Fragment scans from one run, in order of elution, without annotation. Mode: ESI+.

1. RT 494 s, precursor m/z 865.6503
  191.179=461
  203.179=158
  219.175=209
  357.277=1000
  358.279=231
  409.345=287
  427.355=174
  437.341=272
  455.350=767
  456.355=313

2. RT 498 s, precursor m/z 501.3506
  121.106=135
  145.104=157
  161.130=107
  175.147=105
  180.101=198
  189.164=138
  253.192=101
  485.358=114
  499.325=297
  501.352=1000

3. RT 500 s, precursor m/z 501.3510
  121.099=120
  147.116=98
  149.129=108
  161.133=129
  179.142=93
  201.160=103
  337.269=131
  481.296=103
  499.344=205
  501.351=1000

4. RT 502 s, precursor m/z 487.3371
  119.086=379
  147.116=344
  157.097=289
  173.132=281
  219.137=311
  233.156=316
  249.145=255
  265.186=271
  485.320=451
  487.340=1000

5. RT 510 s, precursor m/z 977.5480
  211.144=174
  261.125=203
  359.216=180
  360.196=328
  501.351=236
  618.339=310
  731.410=236
  830.480=395
  864.466=176
  977.541=1000

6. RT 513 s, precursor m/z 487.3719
  109.102=94
  121.101=104
  159.114=97
  173.132=84
  255.215=82
  325.204=89
  430.330=82
  471.296=110
  485.319=122
  487.374=1000

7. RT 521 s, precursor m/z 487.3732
  107.085=156
  119.085=212
  161.132=195
  165.089=220
  185.133=160
  313.270=156
  365.320=152
  411.185=206
  485.327=183
  487.373=1000

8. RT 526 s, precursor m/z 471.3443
  165.089=568
  173.131=611
  175.147=746
  187.148=709
  189.162=643
  203.177=528
  205.157=623
  407.330=557
  425.340=506
  471.341=1000

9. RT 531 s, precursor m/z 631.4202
  105.070=82
  317.176=748
  318.180=156
  335.187=1000
  336.192=412
  337.190=94
  337.230=130
  353.199=379
  354.199=85
  629.441=107

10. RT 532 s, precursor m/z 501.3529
  109.105=29
  201.165=31
  261.150=33
  347.247=40
  395.222=31
  415.316=32
  469.370=46
  485.327=44
  499.373=457
  501.353=1000

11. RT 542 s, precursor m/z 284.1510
  195.091=174
  202.099=265
  209.106=188
  210.114=319
  217.122=281
  224.129=675
  225.134=177
  231.138=303
  233.136=340
  254.140=1000

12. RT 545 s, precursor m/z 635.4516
  319.193=219
  321.239=109
  337.203=962
  338.207=216
  339.195=108
  343.222=211
  355.214=1000
  356.216=207
  357.198=108
  366.201=116

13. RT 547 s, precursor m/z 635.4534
  319.193=298
  337.203=946
  338.204=197
  339.187=159
  343.221=267
  344.223=198
  355.214=742
  356.216=164
  366.204=1000
  367.208=269

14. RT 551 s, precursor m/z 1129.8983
  149.133=37
  163.148=38
  195.138=48
  249.184=37
  323.272=55
  341.283=190
  342.286=46
  359.296=1000
  360.297=387
  361.300=39

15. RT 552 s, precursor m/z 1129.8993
  163.149=35
  195.137=43
  249.184=34
  263.200=34
  323.273=55
  341.284=164
  342.287=41
  359.296=1000
  360.298=336
  361.299=36

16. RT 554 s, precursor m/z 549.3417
  180.101=132
  181.107=27
  229.169=36
  257.164=1000
  258.168=251
  261.145=62
  295.148=19
  299.185=28
  325.195=29
  547.359=67

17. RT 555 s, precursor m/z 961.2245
  341.281=164
  357.276=220
  359.293=1000
  360.298=348
  415.248=131
  755.525=360
  756.528=228
  757.535=154
  773.536=231
  774.530=129

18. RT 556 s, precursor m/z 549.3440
  180.101=137
  229.170=46
  257.163=1000
  258.168=201
  261.145=52
  295.147=30
  297.164=28
  299.181=28
  325.195=32
  547.355=70

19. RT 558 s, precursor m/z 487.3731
  123.116=52
  162.141=62
  188.152=58
  189.164=56
  234.153=54
  381.261=48
  485.292=68
  485.327=63
  485.348=119
  487.374=1000

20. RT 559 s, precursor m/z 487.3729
  161.133=50
  173.130=43
  177.161=69
  187.149=37
  191.176=42
  245.151=41
  430.328=39
  485.326=60
  485.782=39
  487.372=1000

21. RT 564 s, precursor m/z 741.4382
  279.230=26
  319.222=25
  320.233=14
  351.161=15
  375.251=21
  443.305=14
  455.304=14
  683.438=14
  738.497=27
  741.437=1000

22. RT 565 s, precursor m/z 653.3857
  279.230=20
  319.223=13
  353.164=11
  355.156=30
  357.241=10
  431.241=11
  433.261=11
  595.379=34
  596.389=13
  653.386=1000

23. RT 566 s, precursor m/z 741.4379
  279.233=21
  319.221=43
  320.226=15
  353.161=51
  369.178=16
  375.247=23
  447.316=17
  684.419=14
  738.487=23
  741.439=1000

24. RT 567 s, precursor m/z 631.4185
  103.039=131
  291.229=153
  319.223=910
  320.227=126
  321.240=121
  335.187=1000
  336.192=206
  353.198=891
  354.202=207
  371.209=183

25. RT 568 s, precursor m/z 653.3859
  227.058=6
  279.232=6
  351.160=9
  351.252=13
  353.160=15
  353.206=6
  355.158=20
  595.379=39
  596.386=12
  653.386=1000

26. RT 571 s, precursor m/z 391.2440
  120.092=124
  133.098=115
  149.021=125
  151.073=105
  309.255=109
  331.222=126
  351.166=115
  353.163=146
  369.174=105
  391.244=1000

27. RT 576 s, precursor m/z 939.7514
  339.221=224
  340.224=44
  357.231=257
  358.235=61
  375.241=80
  376.243=15
  639.487=1000
  640.489=339
  641.491=78
  642.492=13

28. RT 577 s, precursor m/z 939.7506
  321.208=18
  339.221=204
  340.223=49
  357.231=270
  358.235=47
  375.241=71
  376.245=17
  639.486=1000
  640.489=369
  641.492=83

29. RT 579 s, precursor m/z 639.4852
  321.211=365
  322.213=68
  339.219=1000
  340.223=205
  341.221=55
  357.230=762
  358.233=224
  375.240=236
  376.246=64
  639.483=288

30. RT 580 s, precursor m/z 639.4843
  321.209=403
  322.212=90
  323.252=56
  339.220=1000
  340.223=207
  357.230=973
  358.233=167
  375.240=209
  376.243=68
  639.486=260

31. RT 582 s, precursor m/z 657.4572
  271.084=253
  299.114=318
  337.180=1000
  338.184=246
  339.182=466
  340.182=201
  355.191=821
  356.195=263
  357.193=249
  359.254=182

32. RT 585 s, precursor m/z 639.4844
  321.209=303
  337.204=124
  339.220=1000
  340.222=160
  355.213=170
  357.230=816
  358.233=189
  373.225=148
  375.239=183
  639.486=233

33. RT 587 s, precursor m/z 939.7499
  337.203=100
  339.220=219
  355.215=111
  357.230=276
  373.226=75
  637.470=379
  638.473=166
  639.485=1000
  640.488=365
  641.489=92

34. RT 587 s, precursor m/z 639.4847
  321.209=356
  337.203=153
  339.220=1000
  340.223=215
  355.213=262
  357.230=871
  358.235=230
  373.224=135
  375.241=270
  639.485=264

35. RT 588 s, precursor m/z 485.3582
  161.091=22
  186.067=31
  187.037=35
  187.149=20
  188.068=21
  317.250=22
  321.275=324
  322.284=43
  483.374=21
  485.356=1000

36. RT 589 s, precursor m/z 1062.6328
  312.122=13
  360.135=15
  458.323=26
  639.486=19
  750.499=14
  759.412=12
  760.588=16
  1060.600=12
  1060.695=15
  1062.632=1000

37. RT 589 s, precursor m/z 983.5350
  299.136=23
  485.356=30
  517.310=23
  639.487=44
  665.453=28
  680.519=26
  681.433=67
  683.454=165
  684.464=43
  983.537=1000

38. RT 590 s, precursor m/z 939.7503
  337.204=249
  339.220=204
  343.220=165
  355.215=325
  357.230=292
  636.456=185
  637.469=1000
  638.472=422
  639.484=792
  640.487=327

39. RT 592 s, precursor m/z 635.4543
  321.241=68
  337.207=1000
  338.212=148
  339.215=98
  355.215=918
  356.215=136
  373.226=249
  374.230=74
  633.420=253
  635.453=273

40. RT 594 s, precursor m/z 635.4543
  321.236=57
  337.206=1000
  338.211=214
  339.215=78
  355.215=959
  356.218=143
  373.226=424
  374.230=77
  633.415=225
  635.452=349

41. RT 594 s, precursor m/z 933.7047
  337.205=127
  338.208=18
  355.216=147
  356.218=26
  373.226=51
  374.230=10
  635.456=1000
  636.458=282
  637.463=83
  638.468=13

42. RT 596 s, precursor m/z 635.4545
  321.238=75
  337.206=895
  338.209=160
  339.218=109
  355.215=1000
  356.215=179
  373.224=359
  374.226=87
  633.417=246
  635.454=240

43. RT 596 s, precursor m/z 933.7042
  337.204=137
  338.207=21
  355.215=168
  356.219=27
  373.225=56
  635.456=1000
  636.458=305
  637.464=101
  638.466=15

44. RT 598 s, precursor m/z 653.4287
  215.057=359
  271.083=415
  299.113=210
  353.176=678
  355.179=577
  356.179=198
  371.187=1000
  372.189=280
  373.187=773
  653.425=310

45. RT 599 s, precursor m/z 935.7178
  337.205=212
  343.219=47
  355.215=276
  356.218=42
  373.225=88
  635.455=1000
  636.457=415
  637.468=314
  638.471=89
  639.476=38

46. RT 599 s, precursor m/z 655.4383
  215.057=449
  271.083=577
  299.113=381
  353.175=409
  355.180=847
  371.188=695
  373.188=1000
  374.190=374
  375.185=391
  653.422=500

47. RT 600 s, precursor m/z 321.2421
  95.088=96
  97.067=61
  135.116=99
  149.130=53
  165.089=88
  169.053=95
  187.067=54
  247.243=93
  265.249=61
  321.239=1000

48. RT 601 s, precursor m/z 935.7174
  337.204=214
  343.221=56
  355.215=279
  356.218=56
  373.226=91
  635.455=1000
  636.458=392
  637.468=426
  638.471=135
  639.482=52

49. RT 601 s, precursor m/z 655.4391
  215.057=406
  271.082=500
  337.180=341
  353.176=452
  355.180=874
  357.176=323
  371.187=642
  373.187=1000
  375.183=550
  653.416=380

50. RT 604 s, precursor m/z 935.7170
  337.205=238
  338.207=46
  355.215=328
  356.218=70
  373.225=125
  635.454=1000
  636.457=397
  637.468=574
  638.472=178
  639.481=103

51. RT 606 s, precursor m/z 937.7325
  337.204=303
  343.221=147
  355.215=344
  356.217=104
  373.225=138
  635.454=807
  636.456=439
  637.468=1000
  638.471=299
  639.482=392

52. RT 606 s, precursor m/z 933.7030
  337.203=192
  338.208=30
  355.215=326
  356.219=43
  373.226=109
  633.438=34
  635.455=1000
  636.456=389
  637.468=427
  638.470=53

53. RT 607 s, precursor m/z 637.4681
  321.208=264
  337.204=804
  338.210=210
  339.219=677
  355.214=1000
  356.219=189
  357.230=618
  373.225=398
  375.238=246
  637.470=230

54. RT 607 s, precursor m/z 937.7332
  337.204=305
  343.220=170
  355.215=432
  357.231=129
  373.224=170
  635.454=778
  636.457=409
  637.469=1000
  638.472=439
  639.483=461

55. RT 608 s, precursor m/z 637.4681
  321.212=156
  337.204=780
  339.220=666
  343.222=162
  355.214=1000
  356.216=296
  357.229=652
  373.225=340
  375.240=182
  637.467=316

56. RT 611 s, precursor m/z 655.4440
  215.058=419
  271.084=779
  299.111=514
  337.180=667
  339.182=530
  353.177=530
  355.181=1000
  371.186=902
  373.186=807
  653.386=415

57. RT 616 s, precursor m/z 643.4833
  321.237=118
  339.217=88
  340.225=66
  343.220=1000
  344.224=249
  345.236=173
  347.253=80
  349.273=59
  358.228=54
  361.229=145

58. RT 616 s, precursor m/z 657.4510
  215.057=534
  271.084=943
  299.112=562
  321.239=971
  337.178=583
  339.182=781
  355.183=1000
  357.185=400
  373.185=769
  375.184=469

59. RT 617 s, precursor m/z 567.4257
  321.206=224
  337.204=655
  339.219=1000
  340.221=217
  355.214=594
  357.228=710
  358.241=184
  373.221=280
  375.238=304
  565.329=313

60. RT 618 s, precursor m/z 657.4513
  215.058=580
  271.083=512
  273.081=448
  299.113=464
  321.240=468
  337.180=599
  339.180=684
  355.185=1000
  373.186=966
  375.182=465

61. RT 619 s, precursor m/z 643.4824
  321.237=234
  339.217=73
  340.222=104
  343.221=1000
  344.223=233
  345.238=211
  347.256=107
  349.269=95
  357.230=84
  361.231=240

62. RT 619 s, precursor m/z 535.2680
  317.176=21
  437.269=27
  463.287=46
  476.253=38
  477.256=23
  507.267=29
  509.290=135
  510.291=28
  533.371=28
  535.268=1000

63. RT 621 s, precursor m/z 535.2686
  437.269=27
  463.281=41
  476.255=56
  506.234=31
  507.271=34
  509.289=135
  510.292=28
  522.259=22
  533.376=47
  535.268=1000

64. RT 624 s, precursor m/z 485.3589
  93.071=48
  135.118=58
  160.074=168
  201.162=56
  257.183=50
  321.275=122
  355.222=69
  482.370=91
  483.372=88
  485.359=1000

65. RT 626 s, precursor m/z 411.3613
  109.102=932
  121.102=834
  133.102=799
  147.116=627
  161.133=1000
  175.149=623
  177.163=739
  189.163=825
  201.161=577
  203.178=956

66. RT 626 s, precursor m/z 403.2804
  123.116=52
  151.076=1000
  152.076=66
  191.106=224
  205.117=81
  285.177=62
  317.170=95
  322.213=58
  337.206=67
  339.230=58

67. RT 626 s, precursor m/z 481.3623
  160.081=88
  165.089=186
  175.146=109
  179.073=144
  189.163=120
  334.317=98
  395.313=89
  397.315=144
  479.347=100
  481.360=1000

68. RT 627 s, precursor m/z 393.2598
  137.062=205
  159.115=201
  201.037=193
  285.168=270
  303.182=329
  317.181=191
  337.180=258
  340.215=222
  355.197=400
  393.256=1000

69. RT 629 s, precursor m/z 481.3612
  137.134=42
  179.069=72
  337.196=43
  339.216=102
  397.315=78
  463.344=69
  464.349=45
  479.321=53
  479.349=102
  481.365=1000

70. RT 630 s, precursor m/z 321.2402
  91.054=102
  107.085=141
  121.104=113
  135.113=88
  145.104=65
  147.116=60
  173.134=87
  183.102=78
  247.241=60
  321.239=1000

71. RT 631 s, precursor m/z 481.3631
  147.117=59
  165.092=69
  179.063=82
  203.177=61
  321.269=61
  337.199=74
  355.212=76
  399.326=60
  451.349=76
  481.363=1000

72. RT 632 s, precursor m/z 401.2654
  119.087=162
  151.076=243
  192.003=137
  293.175=162
  311.189=126
  317.177=177
  321.195=131
  337.203=150
  399.305=188
  401.265=1000

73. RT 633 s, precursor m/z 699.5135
  321.239=650
  322.242=121
  323.246=23
  341.240=23
  401.264=1000
  402.269=226
  403.272=47
  404.283=12

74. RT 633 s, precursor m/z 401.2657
  109.065=154
  137.059=135
  145.103=124
  161.133=151
  172.992=131
  175.153=127
  321.240=185
  339.231=242
  399.319=254
  401.264=1000

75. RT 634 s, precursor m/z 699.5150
  321.239=692
  322.242=198
  323.249=21
  401.264=1000
  402.268=297
  402.338=25
  403.275=71
  404.310=20
  405.300=62
  697.420=19

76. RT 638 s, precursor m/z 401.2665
  95.086=67
  109.102=50
  121.101=67
  135.118=103
  149.131=50
  159.122=77
  190.999=61
  337.208=66
  355.213=67
  401.265=1000

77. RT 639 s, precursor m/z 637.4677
  321.210=143
  337.204=872
  339.220=214
  343.222=165
  355.214=1000
  356.219=225
  357.227=194
  373.224=292
  635.450=147
  637.467=198

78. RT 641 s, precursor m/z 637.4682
  321.210=140
  337.204=844
  338.205=122
  339.219=382
  355.213=1000
  356.219=127
  357.227=212
  373.225=285
  635.450=183
  637.465=179

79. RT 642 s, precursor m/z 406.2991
  151.075=1000
  230.256=148
  281.177=233
  299.185=345
  317.202=347
  323.246=286
  335.189=166
  337.195=159
  349.184=157
  355.213=181

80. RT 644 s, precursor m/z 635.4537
  321.237=163
  337.205=761
  338.208=186
  339.215=233
  355.214=1000
  356.217=208
  357.226=105
  371.188=85
  373.224=333
  635.454=235

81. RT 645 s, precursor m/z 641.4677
  321.235=85
  337.203=61
  339.216=119
  343.220=1000
  344.225=159
  345.233=66
  355.214=94
  356.220=58
  357.225=115
  361.232=54

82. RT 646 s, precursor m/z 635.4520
  321.233=65
  337.204=811
  338.204=120
  339.218=150
  355.213=1000
  356.219=210
  357.228=128
  373.224=457
  374.226=116
  635.451=251

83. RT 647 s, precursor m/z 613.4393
  117.090=120
  133.097=128
  279.229=120
  321.238=272
  337.204=183
  339.224=113
  355.213=278
  373.222=150
  611.423=175
  613.440=1000

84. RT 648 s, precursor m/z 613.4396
  109.100=86
  299.258=81
  317.212=167
  319.221=89
  321.240=106
  337.200=158
  355.214=145
  373.226=108
  611.421=86
  613.439=1000

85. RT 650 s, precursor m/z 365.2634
  179.148=125
  305.239=138
  319.193=798
  320.192=218
  322.220=126
  337.203=1000
  338.209=175
  340.216=125
  355.218=131
  365.263=237

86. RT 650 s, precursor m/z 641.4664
  321.238=653
  322.242=99
  323.253=160
  324.255=39
  337.204=54
  343.156=37
  343.220=1000
  344.223=156
  345.235=51
  355.216=44

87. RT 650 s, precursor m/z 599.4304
  265.250=77
  281.245=97
  283.261=108
  299.258=204
  319.193=917
  320.195=195
  337.204=1000
  338.207=257
  339.209=69
  355.214=105

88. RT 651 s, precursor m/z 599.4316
  253.250=52
  265.251=45
  281.246=77
  283.261=50
  299.257=169
  319.193=874
  320.195=171
  337.203=1000
  338.207=186
  355.211=90

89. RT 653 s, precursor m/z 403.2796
  151.072=92
  177.093=35
  178.085=32
  205.119=42
  319.192=162
  337.203=218
  343.259=38
  355.215=40
  401.267=124
  403.279=1000

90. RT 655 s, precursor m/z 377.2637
  113.058=295
  152.998=233
  169.004=295
  170.997=395
  179.032=205
  184.985=195
  203.018=274
  333.147=233
  335.166=402
  377.262=1000

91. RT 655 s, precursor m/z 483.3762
  171.116=54
  175.117=63
  320.253=54
  321.270=151
  322.273=60
  451.347=202
  453.365=60
  454.385=71
  481.362=1000
  483.374=934

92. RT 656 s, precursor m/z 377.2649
  113.060=214
  167.016=197
  170.995=334
  181.055=190
  185.011=265
  193.055=199
  228.058=211
  335.165=292
  337.267=187
  377.264=1000

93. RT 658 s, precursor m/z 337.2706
  143.001=575
  152.995=436
  153.022=511
  170.995=1000
  185.009=656
  189.005=665
  199.002=539
  199.023=466
  225.043=436
  319.192=427

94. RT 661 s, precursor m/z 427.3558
  120.083=148
  137.096=115
  149.097=169
  151.073=105
  165.091=1000
  166.093=173
  177.090=158
  191.108=86
  203.103=136
  205.122=177

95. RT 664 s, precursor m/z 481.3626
  97.068=86
  112.111=80
  135.088=75
  182.081=97
  334.255=77
  359.232=122
  399.284=107
  451.361=85
  479.347=198
  481.363=1000

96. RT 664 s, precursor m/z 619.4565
  321.238=808
  331.953=200
  339.220=169
  355.213=239
  393.970=174
  455.988=198
  475.994=268
  477.986=358
  540.004=1000
  558.014=278

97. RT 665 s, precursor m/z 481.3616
  166.100=87
  259.164=107
  321.202=101
  321.229=124
  362.234=91
  395.296=98
  451.347=99
  463.404=85
  479.345=217
  481.363=1000

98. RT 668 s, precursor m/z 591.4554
  180.102=333
  279.234=360
  293.207=512
  319.193=243
  332.141=252
  337.205=364
  355.222=303
  533.256=401
  589.438=284
  591.454=1000

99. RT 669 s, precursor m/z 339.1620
  140.993=265
  151.005=296
  153.022=340
  170.994=311
  181.027=286
  183.030=246
  184.985=405
  187.003=251
  319.194=651
  337.202=1000

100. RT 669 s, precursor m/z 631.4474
  313.203=211
  319.218=191
  321.236=231
  331.218=225
  335.257=172
  351.214=185
  353.229=330
  355.211=195
  629.437=581
  631.448=1000

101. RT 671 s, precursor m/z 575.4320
  161.130=105
  279.232=102
  313.203=114
  319.194=636
  320.199=302
  321.188=137
  335.193=113
  337.202=1000
  338.207=221
  355.212=122

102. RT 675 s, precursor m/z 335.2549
  140.988=85
  156.981=82
  166.022=94
  170.995=164
  185.013=84
  199.026=93
  295.195=382
  313.204=409
  331.215=373
  335.252=1000

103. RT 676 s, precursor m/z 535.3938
  247.164=183
  283.187=478
  311.218=1000
  312.219=268
  437.272=216
  508.265=188
  509.288=487
  510.291=188
  533.376=305
  535.393=520

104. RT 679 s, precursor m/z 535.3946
  175.151=191
  311.216=1000
  312.217=196
  437.269=358
  449.233=240
  507.274=196
  508.247=280
  509.285=528
  533.377=351
  535.394=587

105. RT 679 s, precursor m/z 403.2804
  109.066=70
  137.060=1000
  138.063=110
  163.076=94
  177.091=267
  178.094=76
  191.105=178
  319.194=177
  337.201=165
  403.280=360

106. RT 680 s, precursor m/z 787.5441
  157.135=70
  187.105=82
  357.271=68
  376.160=72
  395.253=73
  403.277=83
  485.359=121
  487.349=79
  615.472=64
  787.539=1000

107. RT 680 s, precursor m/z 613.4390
  319.194=315
  335.166=98
  337.203=446
  355.216=88
  486.323=75
  595.365=70
  597.442=97
  598.454=70
  611.419=289
  613.439=1000

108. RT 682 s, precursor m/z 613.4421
  318.214=115
  319.194=332
  319.229=105
  335.161=143
  337.203=697
  355.217=256
  593.417=107
  597.452=103
  611.425=318
  613.440=1000

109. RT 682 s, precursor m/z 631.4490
  295.192=472
  313.200=640
  319.194=315
  319.222=324
  331.212=459
  335.212=654
  335.255=401
  337.205=425
  629.430=491
  631.450=1000

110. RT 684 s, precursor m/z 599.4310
  95.087=76
  165.090=138
  221.152=125
  319.192=727
  320.199=166
  321.208=193
  337.204=1000
  338.207=109
  339.219=304
  357.233=92

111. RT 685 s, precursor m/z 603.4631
  319.193=136
  321.208=896
  322.212=179
  337.202=186
  338.209=61
  339.219=1000
  340.224=259
  341.226=51
  357.229=272
  358.235=63

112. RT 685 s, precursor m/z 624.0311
  393.968=20
  415.971=13
  455.985=22
  475.991=20
  477.988=33
  540.005=108
  541.006=12
  558.014=36
  622.029=1000
  624.031=22

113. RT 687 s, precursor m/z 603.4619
  319.189=37
  321.207=741
  322.212=162
  337.202=49
  338.197=24
  339.219=1000
  340.221=156
  341.223=45
  357.230=257
  358.235=38

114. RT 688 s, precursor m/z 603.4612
  319.196=27
  321.208=792
  322.210=169
  337.201=44
  339.219=1000
  340.221=213
  341.224=46
  357.228=200
  358.239=44
  359.237=34

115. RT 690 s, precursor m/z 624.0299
  331.953=18
  393.969=24
  413.975=21
  455.983=19
  475.992=26
  477.986=42
  540.004=101
  558.015=40
  622.028=1000
  624.029=22

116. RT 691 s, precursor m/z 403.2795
  137.060=759
  151.074=177
  177.089=172
  178.092=192
  319.189=171
  321.207=180
  322.212=192
  339.214=494
  357.226=162
  403.279=1000

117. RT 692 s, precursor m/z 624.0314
  393.969=22
  413.975=15
  415.970=15
  455.986=24
  475.991=24
  477.987=40
  540.004=119
  558.015=33
  622.028=1000
  624.031=19

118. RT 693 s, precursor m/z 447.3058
  151.076=370
  165.089=603
  177.090=353
  191.110=377
  203.101=255
  205.115=208
  322.204=262
  339.217=517
  387.284=233
  447.307=1000

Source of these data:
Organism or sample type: Homo sapiens
Mass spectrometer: maXis
This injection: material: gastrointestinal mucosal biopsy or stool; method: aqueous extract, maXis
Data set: Human dataset
MassIVE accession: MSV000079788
